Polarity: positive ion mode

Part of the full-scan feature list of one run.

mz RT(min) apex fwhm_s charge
832.621 16.89 4.6e1 5 -
581.558 16.90 1.6e2 6 -
619.571 16.90 1.4e2 7 -
589.536 16.90 1.2e2 3 -
557.451 16.90 1.2e2 10 -
423.347 16.90 8.9e1 19 -
678.674 16.90 8.8e1 5 -
638.540 16.90 8.0e1 9 -
455.353 16.90 6.2e1 5 -
395.336 16.90 5.4e1 3 -
577.527 16.90 1.5e2 6 -
495.452 16.90 1.3e2 11 -
497.471 16.90 9.8e1 6 -
597.493 16.90 9.5e1 6 -
366.313 16.90 9.1e1 25 -
675.641 16.90 6.5e1 11 -
471.362 16.90 6.1e1 8 -
624.522 16.90 6.1e1 3 -
577.390 16.90 4.2e1 4 -
470.365 16.90 4.1e1 4 -
454.368 16.91 1.6e2 5 -
601.497 16.91 1.4e2 4 -
509.466 16.91 1.4e2 8 -
698.600 16.91 1.2e2 3 -
519.456 16.91 1.1e2 4 -
439.385 16.91 1.0e2 5 -
447.352 16.91 9.9e1 8 -
643.579 16.91 8.6e1 6 -
500.400 16.91 7.7e1 4 -
368.305 16.91 5.5e1 6 -
383.323 16.91 5.2e1 8 -
595.577 16.92 1.5e2 24 -
670.589 16.92 1.1e2 3 -
652.656 16.92 1.0e2 2 -
555.552 16.92 7.3e1 4 -
354.286 16.92 6.6e1 8 -
279.160 16.92 3.7e1 4 -
478.429 16.93 1.3e2 5 -
760.196 16.93 7.1e1 7 -
673.512 16.93 4.8e1 3 -
626.543 16.94 1.4e2 7 -
468.375 16.94 1.1e2 6 -
513.410 16.94 7.9e1 4 -
514.412 16.94 7.5e1 5 -
700.651 16.94 7.0e1 6 -
718.683 16.94 6.3e1 4 -
788.590 16.94 6.2e1 8 -
732.708 16.94 5.0e1 6 -
349.286 16.94 4.7e1 9 -
335.274 16.95 1.3e2 50 -
561.503 16.95 1.3e2 9 -
782.484 16.95 1.2e2 3 -
597.590 16.95 8.9e1 4 -
818.549 16.95 8.4e1 3 -
639.532 16.95 7.8e1 4 -
412.384 16.95 4.5e1 6 -
638.631 16.95 1.4e2 2 -
768.481 16.95 1.3e2 2 -
748.488 16.95 1.3e2 3 -
826.522 16.95 1.2e2 3 -
849.569 16.95 1.1e2 3 -
627.521 16.95 9.7e1 5 -
729.474 16.95 9.5e1 3 -
437.373 16.95 9.2e1 9 -
777.426 16.95 8.5e1 3 -
570.579 16.95 8.4e1 6 -
759.395 16.95 8.2e1 4 -
625.515 16.95 7.2e1 4 -
741.454 16.95 6.6e1 2 -
336.281 16.95 6.4e1 4 -
718.695 16.95 5.8e1 7 -
434.365 16.95 5.5e1 8 -
485.478 16.95 3.6e1 4 -
725.354 16.96 1.5e2 3 -
692.405 16.96 1.4e2 4 -
661.612 16.96 9.8e1 4 -
774.446 16.96 9.4e1 4 -
802.472 16.96 6.3e1 3 -
746.427 16.96 6.0e1 2 -
730.692 16.96 5.2e1 9 -
805.431 16.97 1.2e2 4 -
696.603 16.97 1.1e2 5 -
597.598 16.97 9.1e1 7 -
734.417 16.97 8.9e1 3 -
703.551 16.97 8.4e1 3 -
488.407 16.97 8.2e1 3 -
408.353 16.97 7.9e1 5 -
381.313 16.97 7.0e1 13 -
631.572 16.98 1.2e2 3 -
690.662 16.98 1.1e2 16 -
952.569 16.98 9.1e1 4 1
1085.822 16.98 7.0e1 4 -
711.588 16.98 6.8e1 4 -
442.421 16.98 5.0e1 6 -
382.327 16.98 4.9e1 6 -
672.605 16.99 1.2e2 4 -
527.412 16.99 1.1e2 8 -
502.413 16.99 9.3e1 4 -
692.677 16.99 8.3e1 3 -
1084.804 16.99 8.0e1 4 -
718.209 16.99 6.8e1 2 -
611.171 16.99 6.4e1 16 -
714.680 16.99 5.9e1 4 -
467.411 17.00 1.0e2 6 -
596.490 17.01 8.8e1 4 -
470.455 17.01 7.8e1 5 -
413.275 17.01 6.3e1 8 -
650.505 17.01 5.7e1 3 -
595.582 17.01 1.5e2 8 -
609.593 17.01 1.5e2 44 -
424.363 17.01 1.4e2 3 -
321.313 17.01 1.3e2 4 -
629.531 17.01 1.3e2 4 -
649.618 17.01 1.2e2 6 -
478.424 17.02 1.5e2 24 -
658.488 17.02 1.4e2 3 -
498.490 17.02 1.3e2 16 -
502.423 17.02 1.2e2 7 -
453.406 17.02 9.9e1 15 -
689.645 17.02 7.3e1 5 -
729.591 17.02 7.3e1 5 -
700.557 17.03 1.4e2 4 -
654.578 17.03 1.4e2 6 -
665.624 17.03 9.9e1 5 -
312.324 17.03 8.9e1 3 -
435.357 17.03 7.7e1 19 -
659.613 17.03 7.3e1 3 -
691.657 17.03 6.7e1 7 -
556.577 17.03 6.4e1 6 -
369.314 17.03 6.0e1 5 -
384.342 17.03 5.7e1 17 -
497.371 17.03 4.8e1 4 -
575.516 17.04 1.5e2 7 -
530.446 17.04 1.4e2 18 -
699.592 17.04 1.4e2 6 -
643.563 17.04 1.1e2 7 -
641.552 17.04 1.0e2 4 -
625.627 17.04 9.5e1 9 -
474.389 17.04 9.1e1 14 -
933.501 17.04 8.0e1 10 -
968.603 17.04 7.8e1 8 -
788.599 17.04 7.3e1 5 -
667.534 17.04 7.1e1 2 -
433.349 17.04 6.1e1 11 -
458.362 17.04 6.1e1 6 -
716.533 17.04 6.0e1 4 -
349.285 17.04 5.9e1 4 -
748.548 17.04 5.5e1 3 -
544.465 17.05 1.5e2 32 -
670.577 17.05 1.5e2 10 -
698.589 17.05 1.5e2 5 -
672.615 17.05 1.3e2 4 -
490.417 17.05 1.3e2 5 -
481.430 17.05 1.2e2 6 -
685.576 17.05 1.1e2 5 -
726.620 17.05 1.1e2 6 -
637.622 17.05 9.9e1 4 -
422.364 17.05 9.2e1 19 -
718.692 17.05 7.6e1 5 -
456.436 17.05 7.5e1 10 -
761.194 17.05 5.4e1 8 -
398.362 17.05 5.0e1 3 -
409.347 17.05 5.0e1 7 -
635.596 17.06 1.5e2 9 -
525.501 17.06 1.5e2 17 -
533.468 17.06 1.5e2 6 -
476.408 17.06 1.4e2 44 -
640.558 17.06 1.4e2 10 -
690.665 17.06 1.4e2 4 -
465.402 17.06 1.3e2 22 -
638.643 17.06 1.2e2 4 -
459.343 17.06 1.1e2 9 -
671.574 17.06 1.1e2 7 -
380.320 17.06 1.1e2 20 -
663.636 17.06 1.1e2 13 -
928.533 17.06 1.0e2 10 -
509.361 17.06 8.7e1 4 -
616.451 17.06 8.5e1 4 -
929.550 17.06 7.4e1 5 -
888.496 17.06 7.0e1 6 -
533.351 17.06 6.3e1 10 -
402.288 17.06 5.8e1 5 -
653.660 17.06 5.6e1 9 -
848.490 17.06 5.6e1 3 -
893.465 17.06 5.4e1 8 -
444.341 17.06 4.9e1 7 -
557.447 17.06 1.4e2 8 -
462.388 17.06 1.1e2 11 -
481.328 17.06 9.9e1 4 -
392.297 17.06 8.8e1 11 -
425.374 17.06 8.7e1 8 -
423.354 17.06 8.7e1 4 -
500.408 17.06 7.5e1 11 -
741.625 17.06 6.8e1 5 -
421.344 17.06 6.6e1 18 -
354.287 17.06 6.4e1 7 -
853.431 17.06 5.3e1 4 -
612.170 17.06 4.8e1 8 -
500.503 17.06 4.5e1 10 -
780.663 17.06 4.2e1 5 -
